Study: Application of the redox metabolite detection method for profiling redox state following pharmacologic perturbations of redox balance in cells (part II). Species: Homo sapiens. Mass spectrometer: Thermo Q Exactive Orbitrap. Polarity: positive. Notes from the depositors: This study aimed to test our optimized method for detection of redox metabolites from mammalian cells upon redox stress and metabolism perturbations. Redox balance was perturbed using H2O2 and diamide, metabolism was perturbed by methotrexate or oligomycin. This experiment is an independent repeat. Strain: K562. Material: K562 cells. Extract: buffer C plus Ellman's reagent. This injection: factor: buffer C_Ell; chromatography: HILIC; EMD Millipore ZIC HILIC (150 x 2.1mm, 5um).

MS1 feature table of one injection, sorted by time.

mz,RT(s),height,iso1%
990.914,722,1.2e5,-
623.936,722,1.1e5,-
176.994,722,1.0e5,-
637.915,722,9.8e4,-
288.083,722,8.4e4,-
163.075,722,7.3e4,-
530.033,722,7.1e4,-
215.094,722,7.0e4,-
719.914,722,6.9e4,-
337.007,722,6.3e4,-
621.442,724,6.5e5,90
338.341,724,5.4e5,-
506.959,724,5.2e5,-
310.008,724,5.0e5,-
292.981,724,3.2e5,-
710.506,724,2.2e5,-
338.039,724,2.2e5,-
243.026,724,2.0e5,-
405.008,724,1.5e5,-
193.034,724,1.4e5,-
622.939,724,1.3e5,-
137.983,724,1.1e5,-
314.963,724,1.1e5,-
340.018,724,1.0e5,-
202.997,724,1.0e5,-
204.086,724,8.4e4,-
525.955,724,8.3e4,-
207.005,724,8.3e4,-
218.974,724,7.8e4,-
383.216,724,7.7e4,-
175.023,724,7.2e4,-
190.034,724,7.1e4,-
400.969,724,6.9e4,-
168.989,724,6.7e4,-
233.654,724,6.5e4,-
109.028,724,6.4e4,-
323.013,724,5.8e4,-
445.034,724,5.7e4,-
227.175,724,5.5e4,-
365.206,724,5.2e4,-
185.070,724,4.9e4,-
225.071,724,4.8e4,-
220.117,724,4.6e4,-
621.317,726,5.3e5,-
386.060,726,5.1e5,8
210.060,726,4.3e5,-
264.070,726,3.1e5,-
824.969,726,2.8e5,-
621.693,726,2.5e5,-
846.943,726,2.5e5,30
142.938,726,2.2e5,-
528.939,726,2.0e5,-
333.085,726,2.0e5,-
212.043,726,1.9e5,-
127.039,726,1.7e5,-
621.818,726,1.6e5,-
417.969,726,1.4e5,-
505.068,726,1.4e5,-
225.015,726,1.4e5,-
626.898,726,1.3e5,-
368.050,726,1.3e5,-
364.202,726,9.9e4,-
152.056,726,8.5e4,-
139.002,726,6.6e4,-
642.870,726,6.4e4,-
133.061,726,5.7e4,-
724.868,726,5.7e4,-
290.268,726,4.9e4,-
125.096,726,4.8e4,-
266.088,726,4.7e4,-
621.568,729,4.6e5,-
482.934,729,2.1e5,-
212.086,729,1.7e5,-
238.091,729,1.3e5,-
170.057,729,1.2e5,-
262.887,729,1.1e5,-
680.997,729,1.1e5,-
868.926,729,1.0e5,-
378.958,729,9.9e4,-
320.060,729,7.1e4,-
297.056,729,7.0e4,-
212.081,729,6.2e4,-
862.915,729,5.8e4,-
340.062,729,5.3e4,-
193.133,729,4.8e4,-
177.054,729,4.8e4,-
90.055,729,4.7e4,-
158.081,729,4.6e4,-
828.254,731,3.1e5,-
621.066,731,1.8e5,-
702.980,731,1.3e5,-
464.080,731,1.2e5,-
256.029,731,1.2e5,-
724.961,731,7.1e4,-
416.985,731,5.4e4,-
342.138,733,1.8e5,-
149.059,733,4.6e4,-
215.016,735,3.2e5,-
171.099,735,5.7e4,-
606.083,737,3.6e5,15
